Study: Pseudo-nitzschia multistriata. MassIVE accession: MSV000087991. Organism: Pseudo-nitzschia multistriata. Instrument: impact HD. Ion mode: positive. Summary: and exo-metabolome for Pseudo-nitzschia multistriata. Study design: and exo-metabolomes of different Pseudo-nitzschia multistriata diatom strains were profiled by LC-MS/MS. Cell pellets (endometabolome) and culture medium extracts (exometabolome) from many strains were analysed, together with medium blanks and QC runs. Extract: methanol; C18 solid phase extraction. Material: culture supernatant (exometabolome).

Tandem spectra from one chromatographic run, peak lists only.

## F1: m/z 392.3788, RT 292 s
| m/z | rel. int. |
|---|---|
| 392.378 | 22 |
| 390.360 | 8 |
| 390.304 | 6 |
| 313.316 | 19 |
| 312.310 | 100 |
| 310.295 | 6 |
| 199.937 | 5 |
| 134.061 | 5 |
| 111.076 | 4 |
| 83.039 | 4 |

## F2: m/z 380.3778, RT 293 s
| m/z | rel. int. |
|---|---|
| 380.378 | 22 |
| 299.298 | 23 |
| 298.294 | 100 |
| 284.277 | 4 |
| 213.956 | 4 |
| 201.937 | 4 |
| 200.942 | 5 |
| 199.940 | 89 |
| 166.955 | 19 |
| 165.948 | 21 |

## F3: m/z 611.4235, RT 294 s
| m/z | rel. int. |
|---|---|
| 611.424 | 100 |
| 609.428 | 7 |
| 609.338 | 21 |
| 573.310 | 11 |
| 551.328 | 8 |
| 496.262 | 7 |
| 495.264 | 13 |
| 439.197 | 24 |
| 295.137 | 9 |
| 173.124 | 8 |

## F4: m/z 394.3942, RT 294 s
| m/z | rel. int. |
|---|---|
| 324.249 | 9 |
| 323.244 | 34 |
| 322.238 | 48 |
| 135.064 | 11 |
| 134.061 | 100 |

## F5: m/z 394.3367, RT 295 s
| m/z | rel. int. |
|---|---|
| 394.337 | 100 |
| 355.139 | 1 |
| 324.248 | 1 |
| 323.244 | 5 |
| 322.238 | 7 |
| 268.163 | 1 |
| 135.065 | 1 |
| 134.061 | 16 |

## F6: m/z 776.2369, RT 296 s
| m/z | rel. int. |
|---|---|
| 429.081 | 22 |
| 371.090 | 32 |
| 360.017 | 14 |
| 359.016 | 44 |
| 357.056 | 20 |
| 356.059 | 31 |
| 355.057 | 100 |
| 299.045 | 53 |
| 284.992 | 24 |
| 223.040 | 31 |

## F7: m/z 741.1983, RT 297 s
| m/z | rel. int. |
|---|---|
| 415.027 | 26 |
| 360.015 | 15 |
| 359.017 | 59 |
| 355.057 | 15 |
| 344.963 | 19 |
| 300.047 | 23 |
| 299.045 | 100 |
| 239.073 | 34 |
| 225.020 | 19 |
| 167.025 | 49 |

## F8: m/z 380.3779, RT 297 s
| m/z | rel. int. |
|---|---|
| 380.378 | 23 |
| 339.326 | 3 |
| 299.298 | 21 |
| 298.294 | 100 |
| 213.956 | 16 |
| 199.940 | 9 |
| 180.971 | 5 |
| 179.965 | 6 |
| 88.032 | 4 |

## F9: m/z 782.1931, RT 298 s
| m/z | rel. int. |
|---|---|
| 782.192 | 100 |
| 780.638 | 42 |
| 361.016 | 45 |
| 360.016 | 30 |
| 357.056 | 62 |
| 356.056 | 34 |
| 355.057 | 39 |
| 301.047 | 29 |
| 299.046 | 32 |
| 122.058 | 27 |

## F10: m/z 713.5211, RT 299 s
| m/z | rel. int. |
|---|---|
| 713.520 | 100 |
| 711.591 | 1 |
| 711.527 | 1 |
| 710.596 | 1 |
| 237.087 | 1 |
| 228.182 | 1 |
| 227.176 | 1 |
| 181.056 | 1 |
| 123.005 | 1 |
| 118.008 | 1 |

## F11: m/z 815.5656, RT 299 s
| m/z | rel. int. |
|---|---|
| 815.565 | 100 |
| 737.509 | 3 |
| 621.415 | 3 |
| 505.325 | 4 |
| 447.286 | 4 |
| 389.238 | 4 |
| 233.151 | 3 |
| 186.094 | 4 |
| 157.088 | 4 |
| 117.054 | 4 |

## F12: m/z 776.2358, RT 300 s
| m/z | rel. int. |
|---|---|
| 429.079 | 21 |
| 371.088 | 20 |
| 359.015 | 43 |
| 357.054 | 19 |
| 356.059 | 22 |
| 355.057 | 100 |
| 299.046 | 42 |
| 284.994 | 13 |
| 225.019 | 14 |
| 223.040 | 38 |

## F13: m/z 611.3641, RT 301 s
| m/z | rel. int. |
|---|---|
| 611.362 | 5 |
| 556.304 | 11 |
| 555.300 | 26 |
| 501.241 | 7 |
| 500.239 | 38 |
| 499.235 | 100 |
| 448.226 | 7 |
| 444.175 | 10 |
| 443.169 | 38 |
| 387.103 | 9 |

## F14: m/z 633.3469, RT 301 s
| m/z | rel. int. |
|---|---|
| 633.347 | 100 |
| 631.525 | 2 |
| 631.479 | 1 |
| 631.345 | 1 |
| 630.515 | 2 |
| 501.242 | 2 |
| 295.137 | 1 |
| 267.100 | 1 |
| 197.052 | 1 |
| 124.050 | 1 |

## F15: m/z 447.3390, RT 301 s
| m/z | rel. int. |
|---|---|
| 447.338 | 100 |
| 445.341 | 23 |
| 321.191 | 5 |
| 273.238 | 3 |
| 167.962 | 6 |
| 148.991 | 6 |
| 137.095 | 3 |
| 135.081 | 4 |
| 123.045 | 3 |
| 109.063 | 3 |

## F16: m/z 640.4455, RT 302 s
| m/z | rel. int. |
|---|---|
| 640.446 | 100 |
| 294.224 | 2 |
| 253.083 | 1 |
| 231.171 | 1 |
| 223.071 | 1 |
| 209.051 | 1 |
| 185.109 | 1 |
| 173.124 | 5 |
| 115.072 | 4 |
| 109.062 | 1 |

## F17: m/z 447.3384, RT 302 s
| m/z | rel. int. |
|---|---|
| 447.340 | 100 |
| 445.340 | 21 |
| 445.285 | 4 |
| 444.359 | 4 |
| 444.331 | 4 |
| 395.360 | 4 |
| 321.189 | 5 |
| 157.067 | 5 |
| 148.990 | 5 |
| 135.081 | 5 |

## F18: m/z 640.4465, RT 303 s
| m/z | rel. int. |
|---|---|
| 640.447 | 100 |
| 638.489 | 2 |
| 637.490 | 2 |
| 637.420 | 1 |
| 231.176 | 1 |
| 197.052 | 2 |
| 181.057 | 1 |
| 173.125 | 7 |
| 117.054 | 1 |
| 115.072 | 2 |

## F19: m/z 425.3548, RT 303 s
| m/z | rel. int. |
|---|---|
| 423.360 | 39 |
| 237.088 | 15 |
| 155.038 | 100 |
| 139.077 | 14 |
| 127.038 | 55 |
| 109.025 | 37 |
| 95.043 | 22 |
| 85.055 | 31 |
| 81.024 | 26 |
| 71.037 | 20 |

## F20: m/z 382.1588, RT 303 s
| m/z | rel. int. |
|---|---|
| 215.954 | 13 |
| 214.959 | 9 |
| 213.956 | 100 |
| 181.964 | 5 |
| 180.972 | 34 |
| 179.965 | 38 |
| 123.004 | 3 |

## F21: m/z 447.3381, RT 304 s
| m/z | rel. int. |
|---|---|
| 447.339 | 100 |
| 445.343 | 13 |
| 445.259 | 2 |
| 321.192 | 7 |
| 189.138 | 2 |
| 159.084 | 2 |
| 149.100 | 3 |
| 123.081 | 2 |
| 123.041 | 3 |
| 109.061 | 4 |

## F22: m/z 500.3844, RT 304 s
| m/z | rel. int. |
|---|---|
| 498.417 | 10 |
| 497.413 | 18 |
| 428.287 | 8 |
| 395.340 | 34 |
| 394.337 | 100 |
| 388.255 | 14 |
| 323.241 | 8 |
| 322.238 | 24 |
| 282.204 | 8 |
| 182.068 | 8 |

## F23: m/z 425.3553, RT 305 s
| m/z | rel. int. |
|---|---|
| 423.359 | 15 |
| 422.368 | 8 |
| 257.206 | 9 |
| 237.088 | 10 |
| 155.038 | 100 |
| 127.039 | 33 |
| 109.025 | 40 |
| 85.056 | 20 |
| 81.023 | 20 |
| 71.037 | 14 |

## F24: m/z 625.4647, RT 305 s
| m/z | rel. int. |
|---|---|
| 623.032 | 28 |
| 622.029 | 100 |
| 558.017 | 4 |
| 541.004 | 5 |
| 540.003 | 13 |
| 477.984 | 7 |
| 393.961 | 4 |

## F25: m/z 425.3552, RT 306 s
| m/z | rel. int. |
|---|---|
| 423.360 | 15 |
| 257.205 | 15 |
| 167.964 | 22 |
| 155.038 | 100 |
| 127.039 | 35 |
| 123.080 | 15 |
| 109.025 | 41 |
| 85.057 | 21 |
| 81.024 | 30 |
| 71.037 | 10 |

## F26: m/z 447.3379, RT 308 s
| m/z | rel. int. |
|---|---|
| 447.338 | 100 |
| 445.341 | 11 |
| 444.327 | 2 |
| 389.223 | 2 |
| 389.180 | 2 |
| 321.189 | 7 |
| 163.117 | 2 |
| 151.067 | 2 |
| 135.081 | 2 |
| 95.042 | 3 |

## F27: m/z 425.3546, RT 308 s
| m/z | rel. int. |
|---|---|
| 257.206 | 18 |
| 175.119 | 10 |
| 167.964 | 14 |
| 156.041 | 12 |
| 155.038 | 100 |
| 127.039 | 41 |
| 123.079 | 11 |
| 109.024 | 33 |
| 85.056 | 18 |
| 81.024 | 41 |

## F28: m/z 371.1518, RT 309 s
| m/z | rel. int. |
|---|---|
| 371.152 | 100 |
| 369.412 | 8 |
| 369.380 | 11 |
| 369.288 | 12 |
| 368.409 | 9 |
| 315.177 | 6 |
| 209.057 | 10 |
| 183.037 | 6 |
| 181.053 | 11 |
| 123.044 | 10 |

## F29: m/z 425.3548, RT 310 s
| m/z | rel. int. |
|---|---|
| 423.362 | 5 |
| 173.051 | 4 |
| 156.041 | 7 |
| 155.038 | 100 |
| 128.043 | 4 |
| 127.039 | 36 |
| 109.025 | 32 |
| 85.057 | 13 |
| 81.024 | 31 |
| 71.037 | 7 |

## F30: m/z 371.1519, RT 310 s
| m/z | rel. int. |
|---|---|
| 371.154 | 100 |
| 369.378 | 36 |
| 368.377 | 78 |
| 313.316 | 9 |
| 312.309 | 18 |
| 257.246 | 10 |
| 256.244 | 10 |
| 131.127 | 7 |
| 130.125 | 14 |
| 97.023 | 7 |

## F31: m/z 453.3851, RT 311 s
| m/z | rel. int. |
|---|---|
| 453.385 | 100 |
| 451.231 | 2 |
| 450.400 | 2 |
| 393.217 | 2 |
| 372.156 | 4 |
| 371.152 | 15 |
| 237.085 | 2 |
| 195.072 | 2 |
| 123.002 | 2 |
| 97.023 | 1 |

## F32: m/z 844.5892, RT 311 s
| m/z | rel. int. |
|---|---|
| 844.588 | 100 |
| 737.505 | 5 |
| 679.461 | 6 |
| 621.412 | 5 |
| 505.332 | 6 |
| 447.285 | 7 |
| 233.153 | 6 |
| 215.120 | 6 |
| 175.103 | 8 |
| 117.054 | 5 |

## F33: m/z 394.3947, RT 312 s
| m/z | rel. int. |
|---|---|
| 394.395 | 26 |
| 313.314 | 23 |
| 312.311 | 100 |

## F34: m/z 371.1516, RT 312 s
| m/z | rel. int. |
|---|---|
| 371.153 | 100 |
| 369.378 | 30 |
| 369.286 | 5 |
| 369.178 | 4 |
| 368.378 | 67 |
| 312.311 | 8 |
| 200.174 | 7 |
| 181.052 | 4 |
| 130.124 | 5 |
| 123.042 | 6 |

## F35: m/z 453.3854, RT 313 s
| m/z | rel. int. |
|---|---|
| 453.385 | 76 |
| 451.406 | 12 |
| 451.212 | 15 |
| 450.358 | 18 |
| 390.164 | 10 |
| 372.156 | 15 |
| 371.150 | 100 |
| 325.150 | 13 |
| 295.127 | 10 |
| 181.054 | 10 |

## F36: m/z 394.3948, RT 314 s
| m/z | rel. int. |
|---|---|
| 394.395 | 25 |
| 313.314 | 25 |
| 312.311 | 100 |
| 213.957 | 5 |
| 102.050 | 3 |
| 88.031 | 3 |

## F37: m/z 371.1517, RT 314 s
| m/z | rel. int. |
|---|---|
| 371.151 | 100 |
| 369.384 | 20 |
| 369.279 | 5 |
| 368.377 | 30 |
| 368.316 | 6 |
| 295.137 | 4 |
| 183.033 | 7 |
| 179.078 | 4 |
| 172.140 | 4 |
| 123.042 | 4 |

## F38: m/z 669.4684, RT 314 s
| m/z | rel. int. |
|---|---|
| 669.467 | 100 |
| 667.553 | 3 |
| 667.506 | 3 |
| 666.432 | 2 |
| 356.059 | 3 |
| 355.060 | 4 |
| 239.073 | 2 |
| 173.122 | 5 |
| 167.026 | 3 |
| 115.073 | 4 |

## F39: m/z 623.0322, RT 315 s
| m/z | rel. int. |
|---|---|
| 623.032 | 100 |
| 558.015 | 31 |
| 541.005 | 11 |
| 540.003 | 93 |
| 477.983 | 34 |
| 475.988 | 19 |
| 455.980 | 18 |
| 415.965 | 14 |
| 413.970 | 14 |
| 393.961 | 15 |

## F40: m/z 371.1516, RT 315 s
| m/z | rel. int. |
|---|---|
| 371.152 | 100 |
| 369.372 | 7 |
| 369.285 | 7 |
| 368.411 | 14 |
| 368.385 | 10 |
| 284.990 | 7 |
| 213.098 | 6 |
| 181.056 | 6 |
| 97.021 | 6 |
| 83.038 | 6 |

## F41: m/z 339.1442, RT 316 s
| m/z | rel. int. |
|---|---|
| 339.143 | 26 |
| 337.261 | 7 |
| 337.150 | 6 |
| 256.246 | 17 |
| 207.074 | 6 |
| 183.039 | 7 |
| 142.905 | 100 |
| 142.092 | 7 |
| 102.049 | 6 |
| 97.024 | 9 |

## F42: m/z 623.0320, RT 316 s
| m/z | rel. int. |
|---|---|
| 623.032 | 100 |
| 558.013 | 31 |
| 541.006 | 10 |
| 540.003 | 90 |
| 477.984 | 35 |
| 475.986 | 16 |
| 455.981 | 17 |
| 415.963 | 12 |
| 413.968 | 11 |
| 393.959 | 13 |

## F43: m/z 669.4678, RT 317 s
| m/z | rel. int. |
|---|---|
| 669.471 | 100 |
| 667.364 | 7 |
| 666.579 | 7 |
| 656.323 | 5 |
| 655.316 | 21 |
| 599.248 | 6 |
| 359.014 | 6 |
| 339.141 | 7 |
| 323.132 | 5 |
| 173.123 | 6 |

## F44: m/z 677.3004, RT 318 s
| m/z | rel. int. |
|---|---|
| 677.299 | 100 |
| 675.466 | 2 |
| 663.470 | 2 |
| 622.240 | 3 |
| 621.238 | 11 |
| 551.329 | 3 |
| 495.261 | 4 |
| 471.127 | 2 |
| 410.171 | 4 |
| 409.166 | 15 |

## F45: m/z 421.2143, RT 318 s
| m/z | rel. int. |
|---|---|
| 419.228 | 5 |
| 418.395 | 6 |
| 342.256 | 22 |
| 341.254 | 100 |
| 339.144 | 5 |
| 257.208 | 6 |
| 201.137 | 5 |
| 167.963 | 13 |
| 155.037 | 8 |
| 109.059 | 7 |

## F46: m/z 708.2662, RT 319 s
| m/z | rel. int. |
|---|---|
| 708.266 | 12 |
| 685.250 | 9 |
| 671.219 | 9 |
| 670.237 | 17 |
| 669.235 | 53 |
| 668.241 | 36 |
| 667.239 | 100 |
| 653.206 | 5 |
| 651.208 | 11 |
| 433.113 | 6 |

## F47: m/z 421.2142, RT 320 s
| m/z | rel. int. |
|---|---|
| 418.396 | 10 |
| 418.334 | 14 |
| 342.257 | 21 |
| 341.253 | 100 |
| 167.965 | 20 |
| 155.040 | 19 |
| 127.037 | 14 |
| 121.064 | 9 |
| 109.062 | 10 |
| 95.044 | 11 |

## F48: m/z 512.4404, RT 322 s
| m/z | rel. int. |
|---|---|
| 512.436 | 100 |
| 509.284 | 14 |
| 430.314 | 19 |
| 429.312 | 44 |
| 310.257 | 17 |
| 282.257 | 15 |
| 271.171 | 18 |
| 237.085 | 16 |
| 209.052 | 15 |
| 123.005 | 23 |

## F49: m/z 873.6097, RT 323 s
| m/z | rel. int. |
|---|---|
| 873.610 | 100 |
| 853.599 | 4 |
| 679.468 | 5 |
| 621.411 | 4 |
| 505.328 | 8 |
| 447.288 | 6 |
| 389.245 | 5 |
| 233.153 | 5 |
| 175.103 | 8 |
| 117.053 | 7 |

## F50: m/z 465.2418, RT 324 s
| m/z | rel. int. |
|---|---|
| 463.389 | 14 |
| 463.296 | 5 |
| 463.265 | 6 |
| 462.381 | 7 |
| 387.287 | 6 |
| 386.285 | 30 |
| 385.281 | 100 |
| 385.165 | 6 |
| 237.089 | 5 |
| 179.077 | 4 |

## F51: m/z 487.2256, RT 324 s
| m/z | rel. int. |
|---|---|
| 487.226 | 100 |
| 485.376 | 12 |
| 485.240 | 3 |
| 484.387 | 4 |
| 484.357 | 5 |
| 367.272 | 3 |
| 283.102 | 3 |
| 209.052 | 3 |
| 195.073 | 4 |
| 142.902 | 7 |

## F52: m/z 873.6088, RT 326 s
| m/z | rel. int. |
|---|---|
| 873.611 | 100 |
| 795.547 | 7 |
| 737.496 | 5 |
| 679.465 | 8 |
| 505.333 | 6 |
| 447.287 | 10 |
| 415.028 | 5 |
| 389.236 | 7 |
| 355.057 | 6 |
| 99.039 | 6 |

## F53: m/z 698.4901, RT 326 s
| m/z | rel. int. |
|---|---|
| 698.490 | 100 |
| 385.168 | 5 |
| 363.339 | 3 |
| 362.330 | 9 |
| 351.169 | 3 |
| 323.135 | 3 |
| 209.054 | 3 |
| 173.124 | 7 |
| 124.051 | 4 |
| 115.072 | 3 |

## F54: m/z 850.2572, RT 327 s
| m/z | rel. int. |
|---|---|
| 429.081 | 23 |
| 371.090 | 32 |
| 360.018 | 13 |
| 359.017 | 40 |
| 357.056 | 19 |
| 356.059 | 35 |
| 355.058 | 100 |
| 299.046 | 42 |
| 284.993 | 18 |
| 223.040 | 22 |

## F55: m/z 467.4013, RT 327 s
| m/z | rel. int. |
|---|---|
| 467.401 | 100 |
| 465.409 | 2 |
| 465.233 | 1 |
| 464.420 | 1 |
| 386.286 | 2 |
| 385.282 | 6 |
| 385.168 | 2 |
| 237.089 | 2 |
| 223.072 | 1 |
| 177.060 | 1 |

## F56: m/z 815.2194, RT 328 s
| m/z | rel. int. |
|---|---|
| 415.031 | 15 |
| 359.017 | 30 |
| 356.058 | 28 |
| 355.059 | 100 |
| 344.964 | 16 |
| 299.044 | 71 |
| 284.992 | 26 |
| 239.073 | 60 |
| 225.019 | 28 |
| 167.025 | 44 |

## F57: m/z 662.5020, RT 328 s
| m/z | rel. int. |
|---|---|
| 662.502 | 17 |
| 552.337 | 3 |
| 551.327 | 9 |
| 525.287 | 7 |
| 496.259 | 4 |
| 495.261 | 16 |
| 439.193 | 5 |
| 311.278 | 7 |
| 137.028 | 7 |
| 136.026 | 100 |

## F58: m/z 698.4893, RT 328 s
| m/z | rel. int. |
|---|---|
| 698.489 | 100 |
| 605.421 | 4 |
| 529.324 | 4 |
| 385.169 | 3 |
| 363.335 | 3 |
| 362.331 | 13 |
| 323.127 | 3 |
| 311.129 | 4 |
| 173.123 | 11 |
| 123.002 | 4 |

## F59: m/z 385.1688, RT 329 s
| m/z | rel. int. |
|---|---|
| 385.168 | 100 |
| 383.397 | 8 |
| 382.390 | 16 |
| 382.335 | 4 |
| 255.100 | 8 |
| 214.193 | 7 |
| 197.049 | 5 |
| 181.054 | 6 |
| 123.041 | 5 |
| 123.004 | 10 |

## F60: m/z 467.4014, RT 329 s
| m/z | rel. int. |
|---|---|
| 467.402 | 100 |
| 465.229 | 6 |
| 464.419 | 5 |
| 464.383 | 4 |
| 386.284 | 4 |
| 386.171 | 6 |
| 385.281 | 9 |
| 385.167 | 32 |
| 237.093 | 4 |
| 223.073 | 4 |
